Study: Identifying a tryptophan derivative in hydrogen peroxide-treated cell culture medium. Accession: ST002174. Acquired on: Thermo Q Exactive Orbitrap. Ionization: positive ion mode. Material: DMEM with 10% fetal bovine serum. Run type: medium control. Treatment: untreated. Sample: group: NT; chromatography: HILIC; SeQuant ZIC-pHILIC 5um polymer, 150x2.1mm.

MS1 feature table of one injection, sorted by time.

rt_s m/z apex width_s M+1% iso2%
201 117.0661 1.2e5 8 - -
201 75.0559 1.2e5 9 - -
201 256.0959 1.1e5 14 - -
201 154.0972 1.0e5 7 - -
201 215.1274 9.9e4 12 - -
201 326.1971 9.8e4 5 - -
201 388.2167 9.4e4 9 - -
201 111.0920 9.3e4 11 - -
201 166.0972 9.2e4 25 - -
201 127.0867 9.2e4 14 - -
201 182.0574 9.1e4 9 - -
201 387.7182 8.8e4 9 - -
201 111.1171 8.5e4 8 - -
201 126.0662 8.3e4 33 - -
201 265.1538 7.9e4 9 - -
201 158.1174 7.9e4 16 - -
201 190.1433 7.8e4 8 - -
201 233.1377 7.6e4 6 - -
201 114.0664 7.2e4 12 - -
201 366.1438 6.8e4 8 - -
201 135.1167 6.8e4 18 - -
201 271.1757 6.6e4 6 - -
201 102.0917 6.6e4 70 - -
201 100.0510 6.1e4 10 - -
201 228.1587 6.0e4 8 - -
201 86.0970 5.8e4 14 - -
201 229.0854 5.7e4 17 - -
201 114.0552 5.6e4 13 - -
201 453.3422 5.2e4 7 - -
201 238.0345 4.7e4 12 - -
201 170.0921 4.7e4 24 - -
201 257.1484 4.5e4 30 - -
201 200.1274 4.0e4 17 - -
201 72.0450 4.0e4 14 - -
201 185.1280 3.5e4 12 - -
202 216.1589 3.5e5 7 - -
202 231.1697 3.0e5 8 - -
202 279.1485 2.8e5 5 - -
202 202.0858 2.2e5 8 - -
202 276.1221 2.1e5 7 - -
202 201.1117 1.3e5 8 - -
202 261.0683 1.2e5 6 - -
202 229.1540 1.2e5 11 - -
202 265.1286 1.2e5 9 - -
202 212.1387 1.2e5 7 - -
202 166.0860 1.1e5 20 - -
202 251.1482 1.0e5 7 - -
202 172.0965 1.0e5 8 - -
202 230.1492 1.0e5 6 - -
202 208.0962 9.8e4 8 - -
202 282.1711 9.7e4 6 - -
202 323.1690 9.6e4 8 - -
202 340.1958 9.1e4 8 - -
202 238.1068 9.0e4 6 - -
202 245.1376 8.7e4 9 - -
202 101.0602 8.3e4 8 - -
202 219.1121 8.2e4 12 - -
202 199.0958 7.8e4 8 - -
202 236.1487 7.5e4 9 - -
202 282.1900 7.5e4 10 - -
202 270.1115 7.3e4 26 - -
202 360.1329 5.7e4 9 - -
202 165.0907 5.6e4 20 - -
202 234.1328 5.6e4 9 - -
202 340.2585 5.5e4 8 - -
202 205.1071 5.3e4 6 - -
202 153.0907 5.0e4 6 - -
202 154.0859 4.7e4 25 - -
202 260.1487 4.7e4 7 - -
202 219.0758 4.6e4 8 - -
202 171.1014 4.5e4 18 - -
202 244.1535 4.5e4 12 - -
202 199.1324 4.3e4 21 - -
202 213.1113 4.2e4 9 - -
202 290.1591 3.8e4 9 - -
202 173.1169 3.6e4 7 - -
202 274.1639 3.5e4 10 - -
202 171.1377 3.5e4 9 - -
202 313.1747 3.4e4 31 - -
202 218.1020 3.3e4 12 - -
202 195.1012 3.2e4 7 - -
202 201.1594 3.2e4 25 - -
202 148.0866 3.1e4 30 - -
202 113.0599 3.0e4 30 - -
202 139.0752 2.8e4 7 - -
204 279.1429 2.5e5 20 - -
204 204.1226 1.9e5 9 - -
204 239.2162 1.7e5 9 - -
204 296.1694 1.1e5 21 - -
204 116.0708 9.8e4 24 - -
204 402.2110 9.2e4 6 - -
204 342.2628 8.3e4 6 - -
204 161.1282 6.5e4 6 - -
204 202.1434 5.6e4 25 - -
204 244.1649 5.4e4 10 - -
204 120.0809 3.7e4 15 - -
204 142.1225 3.7e4 33 - -
204 187.0960 3.6e4 21 - -
204 151.1225 3.3e4 6 - -
204 166.0639 2.9e4 8 - -
204 246.1329 2.8e4 12 - -
206 187.1437 2.3e5 16 - -
206 107.0495 8.4e4 13 - -
206 196.0963 5.3e4 13 - -
206 228.1225 3.3e4 22 - -
207 203.2224 6.2e4 31 - -
207 109.0763 4.3e4 30 - -
207 124.0411 4.0e4 30 - -
207 165.0674 3.2e4 28 - -
209 161.0740 6.0e4 20 - -
209 160.1329 4.2e4 16 - -
210 195.0720 2.6e5 7 13 -
210 250.0501 2.3e5 28 - -
210 212.0377 1.0e5 10 - -
210 298.2729 8.3e4 26 - -
210 292.1069 6.3e4 16 - -
210 307.1141 5.7e4 18 - -
210 174.0911 4.9e4 15 - -
210 212.0196 4.6e4 9 - -
210 216.1338 3.5e4 16 - -
210 112.0760 3.4e4 34 - -
210 133.0793 3.2e4 9 - -
211 174.1122 2.9e5 24 6 -
211 195.1708 2.8e5 9 10 -
211 354.1435 1.7e5 26 22 -
211 193.0942 6.9e4 48 - -
211 238.1641 6.2e4 22 - -
211 125.0379 4.9e4 23 - -
211 122.0064 3.7e4 39 - -
211 150.0546 3.6e4 11 - -
211 143.0394 2.9e4 22 - -
211 285.1324 2.8e4 16 - -
211 240.1221 2.8e4 16 - -
211 215.0937 2.8e4 21 - -
212 173.0740 2.7e5 13 - -
212 136.0756 4.6e4 26 - -
212 212.2039 3.9e4 20 - -
212 214.1537 3.0e4 17 - -
212 333.9535 3.0e4 19 - -
212 263.0805 2.9e4 8 - -
214 300.9912 1.2e5 19 - -
214 215.9774 3.8e4 12 - -
214 272.1117 2.9e4 20 - -
215 240.1796 3.1e4 16 - -
215 186.9434 2.9e4 21 - -
216 177.1117 3.4e5 25 10 -
216 190.0495 2.2e5 20 10 -
216 217.1039 1.3e5 17 - -
216 152.1278 8.2e4 14 - -
216 141.0507 5.3e4 51 - -
216 314.1797 4.4e4 18 - -
216 213.0910 3.0e4 20 - -
216 178.1070 2.9e4 18 - -
218 330.9475 1.5e5 46 - -
218 174.1486 1.0e5 19 - -
218 135.1015 7.1e4 17 - -
218 298.3457 6.3e4 36 - -
218 332.9456 6.2e4 43 - -
218 194.0364 5.5e4 14 - -
218 84.0643 5.2e4 154 - -
218 224.1485 4.8e4 42 - -
218 207.1222 4.1e4 30 - -
218 171.0760 3.4e4 18 - -
218 138.0912 3.4e4 36 - -
219 165.0478 2.7e5 10 - -
219 142.0861 2.6e5 17 6 -
219 236.0908 1.3e5 40 13 -
219 246.2418 5.4e4 22 - -
219 124.0758 4.3e4 18 - -
219 144.0476 3.5e4 9 - -
219 120.9724 2.8e4 34 - -
220 191.0910 2.2e5 17 12 -
220 208.1173 1.4e5 19 - -
220 190.0527 5.0e4 26 - -
220 134.0711 4.9e4 14 - -
220 105.0549 3.7e4 17 - -
220 87.0446 3.5e4 25 - -
220 303.9242 3.0e4 34 - -
220 148.0764 2.9e4 12 - -
222 256.9286 4.9e4 13 - -
222 189.1230 3.0e4 20 - -
223 213.0727 3.5e5 14 7 49
224 302.9162 1.5e5 59 - -
224 111.0555 9.3e4 33 - -
226 166.0651 3.7e5 34 - -
226 152.0161 2.9e5 9 5 -
226 225.9472 1.2e5 41 - -
226 195.0585 1.0e5 14 - -
226 304.9144 7.2e4 51 - -
226 129.0659 4.3e4 38 - -
226 164.0538 3.6e4 28 - -
226 145.0316 3.3e4 28 - -
226 227.1746 3.2e4 24 - -
227 257.0984 3.1e4 25 - -
228 222.0518 1.9e5 12 - -
228 103.0869 6.4e4 21 - -
228 176.0702 4.5e4 16 - -
229 223.9490 3.0e5 45 - -
229 252.1432 8.4e4 36 - -
231 235.1168 1.7e5 31 10 -
